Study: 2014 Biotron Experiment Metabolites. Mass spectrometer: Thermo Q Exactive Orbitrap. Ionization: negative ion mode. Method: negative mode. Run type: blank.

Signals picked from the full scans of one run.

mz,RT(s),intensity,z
85.0037,9,3.4e5,-
188.9124,11,3.3e5,-
91.0031,14,4.3e6,-
164.9272,16,1.7e5,-
87.0082,17,3.0e5,1
102.9565,18,2.3e5,-
91.0031,20,4.5e6,-
146.9610,20,1.5e5,-
91.0031,23,4.6e6,-
96.9692,25,5.8e5,-
91.0031,27,4.7e6,-
91.0031,31,4.7e6,-
110.9697,33,3.1e5,-
102.9565,33,2.4e5,-
91.0031,33,5.1e6,-
198.9360,33,1.0e6,-
170.9414,33,1.9e5,-
116.9284,35,9.4e5,-
88.9875,37,7.1e6,-
96.9692,37,6.2e5,-
172.9370,38,4.5e5,-
116.9827,41,4.4e5,-
130.9836,41,1.6e5,1
158.9785,41,1.6e6,1
226.9657,41,4.3e5,1
159.9789,41,1.8e5,1
312.9420,42,1.7e5,-
156.9752,43,6.4e5,-
316.9469,44,4.7e5,-
384.9348,44,1.7e5,1
246.9448,44,1.6e5,1
91.0031,44,5.0e6,1
220.9390,45,3.0e5,1
204.9936,49,1.9e5,-
105.0169,49,1.7e5,-
179.0144,49,1.6e5,-
202.9976,49,1.5e5,-
231.9311,51,1.8e5,-
200.9651,51,1.0e6,-
118.9984,52,2.1e5,-
145.9306,53,1.9e5,-
91.0031,54,5.4e6,-
198.9360,54,1.4e6,1
235.9260,54,1.3e6,1
178.9775,54,1.8e5,-
207.9311,54,6.6e5,1
87.0082,54,3.6e5,1
180.8994,57,2.3e5,-
117.9286,57,2.1e5,1
116.9284,57,1.9e6,-
184.9157,57,1.8e5,-
238.8916,57,1.8e5,-
96.9692,58,6.9e5,-
91.0031,59,4.9e6,-
96.9597,59,1.6e5,-
91.0031,60,5.2e6,-
172.9370,60,5.6e5,-
170.9414,61,2.4e5,-
91.0031,62,5.3e6,-
105.0190,62,1.8e5,-
91.0031,64,5.2e6,-
88.9875,67,1.9e6,-
75.0080,68,5.1e5,-
118.9984,69,1.8e5,-
91.0031,72,5.6e6,-
118.9984,72,2.0e5,-
118.9984,74,2.2e5,-
91.0031,75,5.3e6,1
88.9875,75,5.0e6,-
91.0031,81,5.4e6,-
88.9875,83,6.5e6,-
88.9875,86,6.3e6,-
88.9875,87,6.6e6,-
88.9875,90,7.3e6,-
91.0031,91,5.6e6,-
87.0082,91,2.4e5,-
112.9990,93,5.1e5,-
88.9875,94,7.5e6,-
91.0031,95,5.6e6,-
91.0031,99,5.5e6,-
188.9123,99,2.7e5,-
88.9875,102,6.9e6,-
91.0031,102,5.7e6,-
91.0031,108,5.6e6,-
88.9875,108,7.8e6,1
146.9610,108,1.6e5,-
91.0031,112,5.7e6,-
88.9875,112,7.9e6,-
112.9990,113,4.4e5,-
91.0031,114,5.6e6,-
88.9875,120,6.4e6,-
91.0031,121,5.9e6,-
91.0031,125,5.8e6,-
88.9875,125,6.3e6,-
91.0031,128,5.8e6,-
91.0031,132,5.9e6,-
91.0031,142,6.2e6,-
88.9875,142,6.8e6,-
91.0031,147,6.1e6,-
112.9990,151,4.3e5,-
91.0031,155,6.2e6,-
88.9875,155,7.2e6,-
88.9875,157,7.9e6,-
96.9692,164,7.2e5,-
96.9597,164,1.7e5,-
112.9990,167,4.2e5,-
116.9827,169,5.5e5,-
88.9875,169,8.3e6,1
92.0065,169,1.5e5,-
91.0031,171,6.4e6,-
88.9875,173,7.9e6,-
88.9875,180,8.5e6,-
96.9597,180,1.6e5,-
88.9875,185,8.1e6,-
91.0031,185,6.5e6,-
88.9875,189,7.9e6,-
91.0031,192,6.7e6,-
91.0031,196,6.4e6,-
89.9908,198,1.7e5,-
91.0031,201,6.6e6,-
91.0031,206,6.6e6,1
112.9990,209,3.9e5,-
91.0031,213,6.7e6,-
96.9597,214,1.8e5,-
91.0031,215,6.4e6,-
88.9875,217,8.0e6,-
91.0031,219,6.7e6,-
89.9908,222,1.8e5,-
91.0031,223,6.8e6,-
88.9875,224,8.9e6,-
200.9650,224,1.1e6,-
156.9752,224,8.5e5,-
110.9697,224,3.3e5,-
312.9420,224,1.9e5,-
218.9458,225,1.7e5,1
96.9597,225,1.6e5,-
88.9875,228,7.5e6,-
91.0031,230,6.9e6,-
88.9875,230,7.6e6,-
91.0031,233,6.7e6,-
96.9597,237,1.6e5,-
92.0065,239,1.7e5,-
91.0031,240,6.7e6,-
91.0031,241,6.8e6,-
91.0031,245,6.7e6,-
92.0065,246,1.6e5,-
91.0031,247,6.7e6,1
91.0031,250,6.6e6,1
88.9875,250,7.5e6,-
91.0031,257,6.9e6,-
88.9875,258,7.5e6,-
88.9875,263,7.7e6,-
92.0064,263,1.6e5,-
112.9990,264,3.3e5,-
91.0031,266,7.1e6,1
96.9597,266,1.6e5,-
96.9597,269,1.6e5,-
91.0031,270,7.3e6,1
88.9875,285,7.7e6,-
91.0031,287,7.2e6,1
96.9692,287,7.6e5,-
176.9358,287,1.8e5,-
91.0031,293,7.6e6,-
92.0064,298,1.7e5,-
88.9875,298,7.6e6,-
91.0031,302,7.2e6,-
88.9875,307,8.0e6,-
92.0064,307,1.6e5,-
91.0031,309,7.2e6,-
91.0031,310,7.3e6,-
88.9875,312,8.1e6,1
92.0064,313,1.6e5,-
91.0031,315,7.1e6,-
88.9875,316,7.4e6,-
88.9875,319,7.3e6,-
91.0031,319,7.4e6,-
91.0031,321,7.3e6,1
88.9875,322,8.5e6,-
91.0031,329,7.5e6,1
91.0031,331,7.3e6,-
91.0031,332,7.5e6,-
88.9875,335,7.6e6,-
91.0031,336,7.8e6,-
88.9875,338,7.2e6,-
91.0031,339,7.5e6,-
88.9875,341,6.4e6,-
91.0031,342,7.7e6,1
88.9875,342,6.9e6,-
96.9597,343,1.8e5,-
91.0031,345,7.6e6,-
92.0064,353,1.8e5,-
88.9875,355,5.0e6,-
96.9692,356,7.7e5,-
96.9597,356,1.8e5,-
92.0064,357,1.6e5,-
92.0065,360,1.9e5,-
91.0031,363,8.0e6,-
91.0031,365,8.0e6,-
116.9827,365,1.8e5,-
96.9597,367,1.7e5,-
91.0031,370,8.0e6,1
112.9990,380,3.4e5,-
96.9597,380,1.8e5,-
96.9597,386,1.8e5,-
92.0064,386,1.8e5,-
87.0082,390,2.5e5,-
91.0031,392,8.5e6,-
91.0031,401,8.4e6,-
92.0065,408,2.0e5,-
96.9597,408,1.7e5,-
112.9988,412,3.4e5,-
96.9597,415,1.9e5,-
92.0065,424,2.1e5,-
96.9597,433,1.8e5,-
91.0031,435,9.1e6,-
96.9692,435,8.0e5,-
96.9597,437,1.8e5,-
91.0031,442,9.2e6,-
154.9739,442,6.1e5,-
164.9569,451,6.8e5,-
235.9260,451,4.3e5,-
91.0031,454,9.5e6,-
96.9597,457,1.7e5,-
207.9311,461,4.0e5,-
232.9444,461,1.8e5,1
96.9597,464,1.8e5,-
96.9597,467,1.8e5,-
92.0064,475,2.4e5,-
96.9597,479,1.8e5,-
91.0031,481,9.6e6,-
96.9597,482,1.7e5,-
134.8650,488,3.7e5,-
126.9791,488,1.6e5,-
91.0031,491,9.7e6,-
96.9597,491,1.7e5,-
112.9987,492,3.4e5,1
165.0192,494,1.9e5,1
96.9597,495,1.8e5,-
92.0065,495,2.0e5,-
92.0064,498,2.2e5,-
136.8631,502,1.6e5,-
87.0082,510,2.1e5,-
96.9597,512,1.8e5,-
91.0031,513,9.8e6,-
96.9597,514,1.8e5,-
126.9791,517,1.6e5,-
87.0082,518,2.2e5,-
164.9272,518,2.7e5,-
96.9597,519,1.9e5,-
242.9434,520,1.3e6,-
173.0816,520,4.6e5,1
96.9597,523,1.8e5,-
146.9610,523,1.5e5,-
96.9597,526,1.7e5,-
92.0065,530,2.3e5,-
171.0661,533,2.9e5,1
146.9610,536,1.5e5,-
96.9597,537,1.8e5,-
96.9597,540,1.8e5,-
96.9597,543,1.7e5,-
175.9593,544,1.7e5,-
92.0065,545,2.2e5,-
96.9597,545,1.9e5,-
91.0031,550,1.0e7,-
87.0082,550,2.2e5,-
87.0082,553,2.1e5,-
174.9558,556,4.7e6,-
310.9302,558,5.4e5,-
87.0082,559,2.1e5,-
96.9597,559,1.8e5,-
187.0975,560,1.4e6,1
209.0791,560,3.5e5,1
92.0064,560,2.2e5,-
87.0082,565,2.0e5,-
96.9597,565,1.7e5,-
145.0869,565,1.7e5,-
146.9610,567,1.6e5,-
244.9851,568,3.7e5,1
92.0064,571,2.3e5,-
87.0082,572,2.0e5,-
92.0064,573,2.4e5,-
96.9597,575,1.8e5,-
91.0031,578,1.0e7,-
87.0082,580,2.0e5,-
378.9174,583,2.8e5,-
87.0082,583,2.0e5,-
96.9597,583,1.8e5,-
164.9272,584,2.4e5,-
96.9597,584,1.8e5,-
87.0082,587,2.1e5,-
96.9597,590,1.8e5,-
91.0031,592,1.0e7,-
96.9597,594,1.9e5,-
96.9692,595,6.7e5,-
201.1127,598,2.4e5,1
87.0082,600,1.9e5,-
182.9884,602,1.2e6,-
228.9935,602,3.4e5,-
87.0082,609,2.0e5,-
228.1601,609,1.6e5,1
92.0065,612,2.4e5,-
96.9597,612,1.8e5,-
294.9820,614,6.5e5,1
230.9859,614,4.9e5,1
96.9597,618,1.9e5,-
91.0031,618,1.0e7,-
196.0249,624,7.0e5,1
180.9727,625,2.1e6,-
87.0082,627,1.7e5,-
92.0064,627,2.3e5,-
96.9597,629,1.8e5,-
87.0082,629,1.8e5,-
96.9597,631,1.8e5,-
215.1285,633,2.5e5,1
96.9597,634,1.8e5,-
87.0082,636,1.9e5,-
96.9597,638,1.8e5,-
329.2330,638,4.5e5,1
91.0031,639,1.0e7,1
181.0870,639,3.6e5,1
242.1759,641,7.3e5,1
164.9272,643,2.2e5,-
104.9537,645,1.8e5,-
238.9315,645,1.7e5,1
87.0082,649,1.8e5,-
96.9597,649,1.8e5,-
92.0064,650,2.3e5,-
280.9828,659,2.2e5,-
96.9597,659,1.7e5,-
344.9783,659,6.0e5,1
92.0065,659,2.3e5,-
87.0082,659,1.8e5,-
96.9597,660,1.8e5,-
102.9565,665,5.1e5,-
229.1440,667,2.1e5,1
87.0082,670,1.6e5,-
329.2331,671,6.2e5,1
87.0082,671,1.7e5,1
87.0082,674,1.7e5,-
247.0586,674,3.0e5,1
179.0712,675,8.8e5,1
180.0789,675,2.0e5,-
327.2170,676,1.7e5,1
213.0150,678,1.6e6,1
87.0082,678,1.6e5,-
96.9597,678,1.9e5,-
169.0870,680,2.2e5,-
91.0031,681,1.0e7,-
87.0082,681,1.8e5,-
87.0082,687,1.7e5,-
96.9597,691,1.8e5,-
87.0082,691,1.7e5,-
96.9692,696,6.1e5,-
243.1599,698,3.4e5,1
91.0031,698,1.0e7,-
91.0031,699,9.7e6,-
394.9744,699,3.8e5,1
179.0712,699,2.5e5,-
96.9597,702,1.7e5,-
87.0082,704,1.5e5,-
329.2330,707,5.6e5,1
91.0031,709,1.0e7,-
92.0065,710,2.4e5,-
96.9597,710,1.6e5,-
87.0082,713,1.7e5,-
96.9597,715,1.7e5,-
87.0082,715,1.8e5,-
248.9602,717,1.7e6,-
112.9854,723,1.5e7,-
360.2752,726,2.3e5,1
113.9887,732,3.2e5,-
293.1754,733,2.4e6,1
361.1622,733,4.4e5,1
87.0082,735,1.7e5,-
360.2752,735,1.5e5,1
309.1707,737,3.3e5,-
444.9717,738,2.7e5,-
316.9475,740,6.9e5,-
91.0031,741,9.8e6,1
96.9597,741,1.7e5,-
407.0412,748,2.3e6,1
412.9665,748,2.1e5,-
384.9347,751,2.7e5,-
96.9692,753,5.0e5,-
313.2386,753,1.7e5,-
96.9692,755,4.9e5,-
309.1706,757,1.8e5,1
191.1077,762,4.1e5,1
112.9987,762,2.6e5,-
239.1289,764,4.0e5,1
87.0082,765,1.5e5,-
91.0031,766,1.0e7,-
311.1862,767,2.4e5,1
333.1345,768,3.9e5,1
265.1473,769,3.3e6,1
269.1309,772,5.6e5,-
293.1753,772,3.1e6,1
361.1636,772,5.5e5,1
91.0043,772,1.6e5,-
315.2541,774,8.5e5,1
